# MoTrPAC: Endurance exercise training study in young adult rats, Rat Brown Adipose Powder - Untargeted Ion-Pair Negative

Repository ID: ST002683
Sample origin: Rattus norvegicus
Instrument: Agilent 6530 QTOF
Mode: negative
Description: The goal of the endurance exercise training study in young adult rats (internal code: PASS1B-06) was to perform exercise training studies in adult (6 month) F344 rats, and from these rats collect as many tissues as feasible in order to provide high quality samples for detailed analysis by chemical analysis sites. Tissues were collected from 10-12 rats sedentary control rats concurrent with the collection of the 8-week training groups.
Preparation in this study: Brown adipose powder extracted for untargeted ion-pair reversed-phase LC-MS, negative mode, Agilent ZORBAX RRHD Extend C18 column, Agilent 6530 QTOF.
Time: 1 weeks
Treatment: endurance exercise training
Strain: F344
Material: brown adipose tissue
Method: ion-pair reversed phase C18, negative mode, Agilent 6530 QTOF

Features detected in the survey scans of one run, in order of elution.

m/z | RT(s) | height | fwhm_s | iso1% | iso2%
741.809 | 912 | 6.0e3 | 10 | - | -
604.405 | 912 | 5.5e3 | 12 | - | -
594.133 | 912 | 5.0e3 | 10 | 27 | -
996.743 | 912 | 3.2e3 | 10 | - | -
764.088 | 912 | 3.0e3 | 11 | 32 | -
679.249 | 912 | 2.9e3 | 7 | - | -
849.064 | 912 | 2.8e3 | 10 | - | -
438.269 | 913 | 7.1e3 | 5 | 38 | -
502.294 | 913 | 6.3e3 | 6 | 37 | -
593.304 | 913 | 4.9e3 | 4 | - | -
1141.143 | 913 | 3.3e3 | 5 | - | -
716.256 | 914 | 1.3e4 | 6 | 27 | -
801.234 | 914 | 1.1e4 | 5 | 27 | -
461.322 | 914 | 9.0e3 | 5 | 24 | 13
425.258 | 914 | 8.7e3 | 5 | 22 | -
604.362 | 914 | 8.4e3 | 6 | - | -
886.211 | 914 | 7.5e3 | 5 | 30 | -
549.320 | 914 | 6.9e3 | 6 | 29 | -
923.653 | 914 | 6.0e3 | 4 | 47 | -
543.327 | 914 | 5.4e3 | 5 | - | -
971.190 | 914 | 5.1e3 | 6 | 37 | -
205.083 | 914 | 4.8e3 | 5 | - | -
1056.168 | 914 | 4.3e3 | 4 | - | -
940.625 | 914 | 3.9e3 | 6 | 54 | -
692.316 | 914 | 3.8e3 | 6 | - | -
673.369 | 914 | 3.5e3 | 6 | 43 | -
540.350 | 914 | 3.1e3 | 4 | - | -
719.275 | 914 | 3.1e3 | 5 | - | -
818.206 | 914 | 3.0e3 | 4 | - | -
461.364 | 914 | 2.6e3 | 6 | - | -
1030.616 | 914 | 2.5e3 | 6 | - | -
458.349 | 915 | 1.2e4 | 6 | 35 | -
563.271 | 915 | 1.2e4 | 5 | 28 | -
753.291 | 915 | 1.1e4 | 4 | 41 | -
838.269 | 915 | 9.8e3 | 4 | 36 | -
585.305 | 915 | 9.5e3 | 6 | - | -
687.384 | 915 | 7.7e3 | 5 | 31 | -
648.249 | 915 | 5.9e3 | 5 | 29 | -
923.247 | 915 | 5.5e3 | 4 | - | -
733.227 | 915 | 5.2e3 | 5 | - | -
161.093 | 915 | 4.9e3 | 6 | - | -
398.328 | 915 | 4.5e3 | 5 | - | -
1008.226 | 915 | 3.7e3 | 4 | - | -
684.410 | 915 | 3.6e3 | 6 | 40 | -
713.352 | 915 | 3.3e3 | 5 | 39 | -
665.338 | 915 | 3.3e3 | 5 | - | -
662.366 | 915 | 2.8e3 | 6 | - | -
1104.680 | 915 | 2.7e3 | 4 | - | -
481.330 | 916 | 6.4e3 | 4 | 42 | -
528.475 | 916 | 5.1e3 | 12 | 42 | -
460.284 | 916 | 5.0e3 | 4 | - | -
469.284 | 916 | 4.6e3 | 6 | - | -
586.318 | 916 | 3.6e3 | 6 | - | -
946.355 | 916 | 2.8e3 | 4 | - | -
461.289 | 916 | 2.7e3 | 3 | - | -
914.610 | 916 | 2.7e3 | 3 | - | -
528.312 | 917 | 8.3e3 | 4 | - | -
1019.652 | 917 | 8.1e3 | 5 | 54 | 23
622.234 | 917 | 7.9e3 | 4 | 28 | -
973.627 | 917 | 6.6e3 | 4 | - | -
644.317 | 917 | 5.4e3 | 6 | - | -
707.212 | 917 | 4.3e3 | 4 | - | -
1163.649 | 917 | 4.1e3 | 4 | 73 | -
1041.634 | 917 | 3.2e3 | 4 | 68 | -
513.311 | 917 | 3.1e3 | 6 | - | -
1075.694 | 917 | 3.1e3 | 4 | - | -
633.355 | 917 | 3.0e3 | 7 | - | -
1126.609 | 917 | 2.5e3 | 7 | 55 | -
1032.589 | 918 | 8.8e3 | 5 | 51 | -
534.282 | 918 | 7.6e3 | 6 | 31 | -
362.196 | 918 | 5.9e3 | 5 | 23 | -
359.220 | 918 | 5.1e3 | 5 | - | -
1117.568 | 918 | 4.0e3 | 5 | 45 | -
515.275 | 918 | 3.4e3 | 6 | 38 | -
385.271 | 918 | 2.9e3 | 6 | - | -
279.229 | 918 | 2.6e3 | 6 | - | -
540.333 | 919 | 7.6e3 | 6 | 40 | -
1134.657 | 919 | 6.5e3 | 5 | 60 | 23
437.292 | 919 | 5.8e3 | 4 | - | -
806.502 | 919 | 5.2e3 | 8 | - | -
382.296 | 919 | 4.5e3 | 5 | - | -
724.302 | 919 | 3.9e3 | 9 | - | -
721.327 | 919 | 3.4e3 | 8 | 37 | -
1131.680 | 919 | 3.1e3 | 5 | 86 | -
905.566 | 919 | 2.6e3 | 6 | - | -
455.410 | 920 | 5.3e3 | 4 | - | -
807.509 | 920 | 4.7e3 | 5 | 41 | -
530.304 | 920 | 3.6e3 | 4 | - | -
353.216 | 920 | 2.9e3 | 11 | - | -
904.568 | 920 | 2.9e3 | 5 | - | -
718.354 | 920 | 2.4e3 | 7 | 36 | -
472.233 | 921 | 1.0e4 | 7 | 36 | -
568.345 | 921 | 5.3e3 | 6 | - | -
608.357 | 921 | 4.2e3 | 7 | - | -
820.518 | 921 | 3.7e3 | 8 | 47 | 33
581.479 | 921 | 3.7e3 | 4 | - | -
502.374 | 921 | 3.3e3 | 7 | 44 | -
494.214 | 921 | 3.0e3 | 6 | - | -
897.231 | 922 | 1.2e4 | 10 | 37 | -
572.317 | 922 | 1.2e4 | 6 | 33 | -
